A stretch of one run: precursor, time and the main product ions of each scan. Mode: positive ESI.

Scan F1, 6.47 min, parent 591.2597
<pre>
97.0315 6
135.0881 5
145.0022 8
161.0739 4
177.0316 59
178.0364 5
187.0901 5
233.0986 5
411.3493 5
473.3954 5
531.2378 22
532.2432 4
533.2560 12
547.2762 4
557.3832 6
588.3870 6
588.4271 7
589.3950 11
589.4489 11
591.2580 100
</pre>

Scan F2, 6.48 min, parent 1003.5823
<pre>
167.0436 7
239.0706 6
259.1548 32
260.1571 15
399.2095 7
443.2365 14
459.2342 6
489.2399 9
515.2603 11
529.2704 16
637.3310 7
677.3677 9
693.3686 10
694.3726 18
733.4210 10
734.4352 6
735.4323 7
937.5822 44
938.5903 31
939.6022 11
953.5738 6
968.5705 13
969.5829 6
970.5831 82
971.5887 56
972.5865 20
1001.5811 9
1003.5806 100
</pre>

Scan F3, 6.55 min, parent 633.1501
<pre>
91.0216 2
139.0489 2
149.0401 3
167.0294 4
224.0482 4
225.0357 3
226.0242 5
284.9933 5
285.9953 5
286.9912 5
299.0505 4
300.0440 4
301.0462 6
302.0459 4
324.3559 5
331.2037 2
352.3906 3
355.0603 8
356.0612 5
357.0571 15
358.0508 3
359.0518 3
361.0173 3
629.3986 3
630.4068 13
631.4150 8
631.4926 3
633.1503 100
</pre>

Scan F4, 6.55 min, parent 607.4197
<pre>
89.0049 2
91.0195 2
97.0666 2
117.0031 4
133.0716 2
145.0024 22
146.0052 2
173.1044 3
177.0311 100
178.0350 9
223.0447 2
225.0249 3
284.9947 6
296.3183 6
299.0485 3
352.3818 5
355.0568 13
356.0606 3
359.0207 5
460.2260 2
461.2317 4
462.2462 2
547.2699 36
548.2684 10
575.2657 2
579.3030 3
604.4343 3
605.4468 5
</pre>

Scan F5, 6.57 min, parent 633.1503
<pre>
91.0217 2
147.0520 1
167.0323 2
223.0440 6
224.0456 5
225.0366 4
226.0243 2
227.0262 3
281.0402 2
283.0375 2
284.9973 4
285.9991 3
286.9923 6
299.0475 5
300.0487 4
301.0472 7
342.0082 2
355.0580 7
356.0602 7
357.0591 13
358.0533 3
359.0282 2
361.0183 3
373.0876 3
374.0903 2
630.4069 6
631.4457 4
633.1485 100
</pre>

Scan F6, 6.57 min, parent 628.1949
<pre>
73.0081 11
91.0218 5
167.0299 4
223.0457 49
224.0443 12
225.0248 22
266.9828 10
281.0370 13
284.9950 35
285.9948 8
286.9943 6
297.0688 7
299.0480 47
300.0501 14
301.0463 6
303.0085 4
341.0099 7
355.0593 100
356.0612 35
357.0581 20
359.0218 27
360.0197 6
361.0184 6
371.0930 19
372.0922 8
373.0746 5
429.0833 5
625.0391 6
</pre>

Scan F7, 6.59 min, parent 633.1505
<pre>
223.0447 9
224.0475 4
225.0409 4
226.0248 2
227.0206 2
266.9838 3
281.0367 2
282.0367 2
284.9962 4
285.9968 4
286.9940 7
299.0492 6
300.0522 2
301.0461 6
302.0507 2
355.0614 7
356.0602 7
357.0577 13
358.0605 4
359.0225 2
360.0190 3
361.0171 5
371.0959 2
373.0971 2
630.4035 3
631.3950 2
631.4567 5
633.1494 100
</pre>

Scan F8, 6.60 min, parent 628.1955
<pre>
73.0085 9
149.0204 6
167.0298 8
223.0446 69
224.0460 11
225.0246 22
226.0263 6
266.9836 11
281.0338 18
284.9949 44
285.9952 10
286.9945 8
297.0692 10
299.0491 43
300.0507 16
301.0476 10
341.0075 6
355.0601 100
356.0618 38
357.0584 24
359.0190 24
360.0177 7
361.0183 6
371.0909 18
372.0910 11
373.0796 9
429.0825 12
625.0361 8
</pre>

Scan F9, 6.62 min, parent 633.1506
<pre>
123.0489 2
223.0456 8
224.0439 5
225.0289 3
225.0451 3
226.0249 2
266.9825 4
284.9959 6
286.9948 5
299.0500 6
300.0457 4
301.0433 6
324.3520 4
342.0025 2
352.3858 6
355.0589 7
356.0591 7
357.0623 14
358.0605 5
359.0146 3
360.0185 4
361.0134 4
373.0963 4
630.2634 3
630.3976 3
631.4517 5
631.4830 7
633.1503 100
</pre>

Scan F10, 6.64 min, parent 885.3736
<pre>
91.0197 8
119.0553 68
120.0586 7
337.0147 4
377.0467 10
455.0972 9
495.1279 8
515.2428 3
571.1627 9
572.1643 3
575.2629 9
576.2723 4
611.1884 3
649.2113 23
650.2162 13
689.2465 32
690.2428 13
691.2598 5
729.2771 8
730.2811 4
767.2930 56
768.2940 31
769.3002 6
807.3254 41
808.3287 19
809.3348 4
883.5998 4
885.3751 100
</pre>

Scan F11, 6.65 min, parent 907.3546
<pre>
109.0699 1
163.0495 1
184.0530 1
413.3704 1
474.2331 1
575.2665 2
576.2642 2
591.2579 1
593.2729 1
606.2857 1
661.3020 2
662.3051 2
886.3707 1
903.5643 3
903.6668 1
904.5876 3
905.6000 3
905.6520 2
907.3553 100
</pre>

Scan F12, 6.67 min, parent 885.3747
<pre>
91.0190 8
119.0549 56
120.0584 7
283.0051 5
377.0432 5
455.0995 9
495.1282 9
515.2365 9
571.1689 10
575.2626 29
576.2654 8
609.2762 7
649.2126 25
650.2145 13
689.2474 21
690.2433 11
691.2665 5
729.2780 6
730.2775 4
767.2945 55
768.3000 25
769.3018 6
807.3221 37
808.3304 18
809.3397 7
882.5676 8
883.6520 4
885.3743 100
</pre>

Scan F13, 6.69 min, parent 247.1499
<pre>
83.0240 4
107.0279 9
124.0567 100
125.0618 5
148.0599 28
165.0893 11
</pre>

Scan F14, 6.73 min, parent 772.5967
<pre>
98.0253 6
121.0732 6
131.0561 7
145.0745 6
155.1176 8
184.0527 8
231.1911 6
245.2074 10
247.2256 10
257.2118 23
258.2151 5
274.2386 27
275.2231 55
276.2254 12
280.2487 12
282.2641 6
292.2497 52
293.2405 12
300.2772 100
301.2801 16
310.2584 7
364.3119 7
556.5041 15
562.5155 6
574.5176 42
575.5254 24
592.5272 37
593.5327 17
</pre>

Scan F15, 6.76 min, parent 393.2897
<pre>
81.0352 3
109.0698 4
120.9984 6
145.0788 4
147.0897 4
148.9969 100
150.0006 12
159.0917 5
161.1051 5
167.0071 3
187.1303 5
391.2918 6
393.2903 35
</pre>

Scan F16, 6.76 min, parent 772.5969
<pre>
117.0393 10
135.0874 10
145.0721 14
155.1157 13
184.0505 26
257.2096 31
265.2388 11
274.2386 39
275.2213 75
276.2278 15
280.2473 14
282.2644 12
292.2497 61
293.2453 13
300.2769 100
301.2802 21
310.2621 12
364.3069 10
392.3404 10
556.5045 15
574.5201 64
575.5226 28
592.5264 51
593.5325 22
594.5337 9
769.4853 11
769.5289 12
770.5223 10
</pre>

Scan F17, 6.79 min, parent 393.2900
<pre>
71.0457 8
91.0189 12
93.0361 10
95.0515 19
105.0375 7
109.0692 8
117.0391 7
121.0722 12
123.0866 14
131.0553 18
133.0720 20
135.0898 13
137.1048 8
145.0754 42
147.0897 29
148.9968 100
157.0745 21
159.0904 53
160.0945 9
161.1089 20
163.1259 10
173.1084 20
175.1235 13
185.1079 9
199.1248 10
213.1443 10
391.2856 10
393.2888 17
</pre>

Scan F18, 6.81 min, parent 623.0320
<pre>
269.9207 4
289.9284 5
290.9146 4
331.9429 10
351.9519 7
393.9621 19
413.9706 12
415.9657 11
455.9821 17
457.9781 5
475.9903 18
477.9846 35
540.0034 86
541.0067 10
558.0139 29
620.7068 4
623.0312 100
</pre>

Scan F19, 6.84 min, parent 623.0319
<pre>
289.9304 5
331.9420 8
351.9496 7
353.9448 4
373.9567 4
393.9622 17
413.9706 11
415.9644 12
455.9811 13
457.9782 5
475.9900 18
477.9849 33
540.0043 82
541.0067 10
558.0156 25
623.0311 100
</pre>

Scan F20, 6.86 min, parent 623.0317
<pre>
269.9211 4
287.9335 4
289.9289 6
290.9135 4
329.9466 4
331.9430 8
333.9390 4
351.9509 7
353.9454 4
393.9630 21
395.9586 4
413.9704 12
415.9654 11
455.9823 16
457.9778 4
475.9887 20
477.9850 33
540.0035 87
541.0080 9
558.0160 28
623.0311 100
</pre>

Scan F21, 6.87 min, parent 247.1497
<pre>
83.0226 5
107.0273 6
121.0373 3
124.0569 100
125.0627 6
148.0599 32
165.0886 10
</pre>

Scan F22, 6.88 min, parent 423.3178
<pre>
95.0504 5
109.0687 5
114.0957 9
119.0549 5
123.0097 5
123.0871 5
197.1111 4
421.2096 5
423.3150 100
</pre>

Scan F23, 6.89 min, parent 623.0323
<pre>
269.9227 4
274.9162 4
287.9346 4
289.9284 6
290.9156 4
291.9256 5
331.9429 12
333.9395 4
351.9497 8
353.9467 4
373.9545 4
393.9624 20
413.9696 13
415.9661 13
455.9822 20
457.9794 5
475.9890 24
477.9854 35
540.0035 96
541.0058 10
558.0161 29
559.0184 5
623.0319 100
</pre>

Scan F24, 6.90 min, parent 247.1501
<pre>
107.0281 11
124.0572 100
125.0616 5
148.0609 26
165.0898 7
</pre>

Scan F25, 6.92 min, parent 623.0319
<pre>
289.9297 4
331.9429 8
351.9497 6
393.9635 16
413.9695 10
415.9660 10
455.9819 14
457.9768 4
475.9900 15
477.9850 27
540.0036 74
541.0068 9
558.0146 25
623.0319 100
</pre>

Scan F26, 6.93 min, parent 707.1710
<pre>
149.1056 5
184.0517 3
223.0460 9
224.0479 3
225.0286 3
259.2266 4
269.2089 3
284.9954 5
285.9957 3
286.9957 4
299.0499 8
300.0504 3
301.0463 6
325.2081 4
355.0610 11
356.0607 10
357.0578 15
358.0595 3
359.0220 4
359.0602 3
360.0208 3
361.0178 7
372.0934 3
373.0883 4
431.0789 4
619.4656 3
665.4789 5
707.1707 100
</pre>

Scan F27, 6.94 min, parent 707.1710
<pre>
73.0081 2
149.1065 3
184.0485 4
223.0442 8
224.0450 2
225.0251 5
225.0399 4
269.2100 3
284.9970 5
285.9988 3
286.9942 3
299.0511 6
300.0482 5
301.0453 6
355.0608 10
356.0603 8
357.0573 19
358.0561 4
359.0189 7
360.0186 5
361.0197 9
362.0221 2
371.0901 2
372.0941 2
373.0879 3
429.0798 3
431.0808 4
707.1711 100
</pre>

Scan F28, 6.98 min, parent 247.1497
<pre>
83.0221 3
107.0283 12
124.0573 100
125.0594 4
148.0607 20
165.0889 10
</pre>

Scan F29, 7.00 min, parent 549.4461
<pre>
489.3625 2
493.9958 2
546.4577 3
547.3950 8
547.4265 8
549.4462 100
</pre>

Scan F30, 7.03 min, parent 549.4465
<pre>
95.0503 2
177.0650 2
193.0646 2
229.1781 2
298.3373 3
419.3129 2
484.3714 2
546.4208 4
547.3375 3
547.4268 8
549.4451 100
</pre>

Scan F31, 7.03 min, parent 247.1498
<pre>
83.0261 11
107.0278 8
124.0574 100
125.0572 6
148.0599 21
149.0545 3
165.0931 3
189.0891 3
</pre>

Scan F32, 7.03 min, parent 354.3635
<pre>
158.1257 3
284.2787 40
285.2850 8
352.3512 3
354.3626 100
</pre>

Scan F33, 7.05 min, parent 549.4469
<pre>
109.0328 1
209.0608 1
261.2042 1
546.4427 2
546.4857 2
547.3982 4
547.4356 5
549.4468 100
</pre>

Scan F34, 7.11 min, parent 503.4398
<pre>
123.0862 2
247.1111 2
459.3159 2
485.4079 2
500.4110 2
501.3416 5
501.4257 16
503.4395 100
</pre>

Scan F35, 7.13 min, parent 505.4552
<pre>
430.3644 2
502.3678 2
502.4245 3
503.3740 3
503.4390 100
505.4539 64
</pre>

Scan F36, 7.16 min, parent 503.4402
<pre>
123.0876 1
135.0885 1
136.0927 1
197.0536 1
205.0643 1
209.0599 1
430.3657 1
447.4478 1
500.4262 1
501.2996 1
501.3508 2
501.4250 9
503.4397 100
</pre>

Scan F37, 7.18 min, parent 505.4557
<pre>
502.4319 3
503.4396 100
505.4536 66
</pre>

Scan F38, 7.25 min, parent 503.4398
<pre>
83.0471 1
95.0496 1
106.0185 1
111.0815 1
123.0109 1
123.0893 1
135.0531 1
249.1302 1
445.3201 1
501.3613 4
501.4234 43
503.4396 100
</pre>

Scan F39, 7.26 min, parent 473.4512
<pre>
95.0509 18
97.0656 14
107.0522 12
109.0687 8
111.0849 7
121.0712 22
123.0515 6
123.0877 8
135.0880 17
149.1057 14
191.1583 11
251.0302 100
252.0338 9
307.0960 98
308.0992 12
363.1616 99
364.1676 10
401.4017 13
402.4070 6
419.2276 7
419.4288 7
471.3231 20
471.3721 9
</pre>

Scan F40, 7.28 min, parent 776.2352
<pre>
149.0180 9
167.0309 7
223.0441 26
224.0443 5
225.0253 13
266.9842 5
281.0378 13
284.9955 23
285.9970 6
297.0682 12
299.0485 45
300.0504 15
301.0454 7
341.0096 11
342.0060 5
355.0595 100
356.0616 34
357.0601 19
359.0189 41
360.0180 10
361.0183 11
371.0920 30
372.0931 9
373.0810 7
415.0271 7
429.0812 26
430.0835 10
445.1151 7
</pre>

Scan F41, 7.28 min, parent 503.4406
<pre>
81.0347 3
83.0511 3
249.1350 4
500.4748 3
501.3266 4
501.4244 87
503.4391 100
</pre>

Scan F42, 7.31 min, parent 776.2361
<pre>
149.0193 9
167.0301 9
223.0456 28
225.0242 18
266.9804 6
281.0369 8
284.9954 26
285.9943 6
297.0696 9
299.0488 55
300.0497 13
301.0462 8
341.0061 9
355.0594 100
356.0604 41
357.0575 20
358.0566 6
359.0184 44
360.0198 13
361.0154 11
371.0920 31
372.0917 12
373.0905 7
415.0289 6
429.0804 24
430.0827 9
431.0797 6
445.1114 9
</pre>

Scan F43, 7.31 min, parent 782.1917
<pre>
73.0076 4
109.0684 4
150.0180 5
223.0493 11
225.0403 8
286.9948 5
297.0688 4
299.0486 10
300.0493 11
301.0476 7
355.0587 10
356.0609 17
357.0601 12
358.0571 10
359.0156 7
360.0180 7
361.0124 5
362.0204 4
371.0928 6
372.0908 4
373.0872 7
375.0704 5
387.3001 3
431.0783 5
432.0838 5
722.6364 8
779.5748 7
782.1919 100
</pre>

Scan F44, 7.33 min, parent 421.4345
<pre>
83.0493 10
95.0512 4
107.0506 5
109.0681 13
111.0843 6
114.0970 8
123.0865 8
125.0298 5
135.0873 8
137.1059 6
141.0254 6
153.0289 100
154.0312 14
163.1226 5
189.1379 4
249.0904 6
321.1345 5
419.1982 6
419.2387 4
419.3483 9
419.4086 4
</pre>

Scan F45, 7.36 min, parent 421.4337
<pre>
95.0516 6
100.0821 3
107.0508 3
109.0691 3
114.0974 8
121.0713 3
123.0849 3
125.0300 7
135.0882 3
151.1188 3
153.0289 100
153.0986 2
154.0324 7
177.1422 4
419.2302 4
419.3393 12
</pre>

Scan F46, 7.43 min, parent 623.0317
<pre>
125.9620 4
269.9227 4
287.9327 3
289.9290 6
291.9240 4
331.9425 12
333.9395 4
351.9491 7
352.9361 3
353.9454 4
373.9548 4
393.9637 20
413.9701 12
415.9649 11
455.9826 18
457.9788 6
475.9892 18
477.9842 31
540.0037 85
541.0056 11
558.0150 28
620.7047 4
621.4507 5
623.0313 100
</pre>

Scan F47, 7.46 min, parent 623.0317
<pre>
125.9613 4
269.9232 4
287.9327 5
289.9298 8
291.9255 4
311.9359 3
329.9465 4
331.9433 13
351.9505 7
352.9379 3
353.9464 4
373.9576 4
393.9630 21
395.9567 4
413.9695 13
415.9668 12
455.9825 17
457.9799 6
475.9888 19
477.9852 37
478.9868 4
540.0039 93
541.0050 10
558.0145 31
559.0163 4
620.7071 5
621.4491 8
623.0314 100
</pre>

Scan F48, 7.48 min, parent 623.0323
<pre>
269.9228 5
287.9323 4
289.9299 7
290.9146 4
291.9237 4
331.9422 11
333.9401 4
351.9494 7
353.9459 4
373.9562 5
391.9665 4
393.9627 23
413.9701 15
415.9666 13
455.9815 17
457.9775 5
475.9888 24
477.9856 37
478.9860 4
540.0039 98
541.0067 10
558.0147 34
559.0161 4
620.7071 6
621.4496 4
623.0315 100
</pre>

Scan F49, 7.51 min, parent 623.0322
<pre>
125.9614 4
269.9206 4
274.9173 3
287.9335 4
289.9280 6
290.9155 4
291.9264 4
329.9468 3
331.9433 10
333.9385 4
351.9508 9
353.9480 4
393.9622 20
395.9595 4
413.9698 13
415.9658 14
455.9824 18
457.9796 6
475.9890 19
477.9850 33
540.0038 87
541.0085 9
558.0148 27
559.0177 4
620.7081 8
623.0314 100
</pre>

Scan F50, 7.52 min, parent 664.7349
<pre>
67.0139 2
149.1084 3
253.0854 2
282.2647 3
352.3837 30
353.3897 7
356.3840 6
439.1974 6
495.2632 12
496.2588 7
551.3300 6
607.3934 4
608.3997 3
622.0245 3
646.7276 6
661.4877 3
662.4421 4
662.4982 3
664.7328 100
</pre>

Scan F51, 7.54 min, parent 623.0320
<pre>
125.9617 5
269.9224 4
289.9302 7
290.9151 5
291.9240 4
309.9394 5
311.9344 4
329.9461 4
331.9421 11
333.9393 5
351.9504 8
353.9463 7
373.9555 5
391.9676 4
393.9637 23
413.9700 14
415.9663 16
455.9822 22
457.9799 6
475.9895 23
477.9848 39
478.9877 4
540.0041 93
541.0061 12
558.0142 34
559.0181 4
620.7074 8
623.0327 100
</pre>

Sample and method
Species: Trachymyrmex septentrionalis and its fungal garden
Instrument: impact HD
Latitude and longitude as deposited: 39.78 N, 74.63 W
Material: fungus garden
Extract: dichloromethane:methanol 2:1
Project: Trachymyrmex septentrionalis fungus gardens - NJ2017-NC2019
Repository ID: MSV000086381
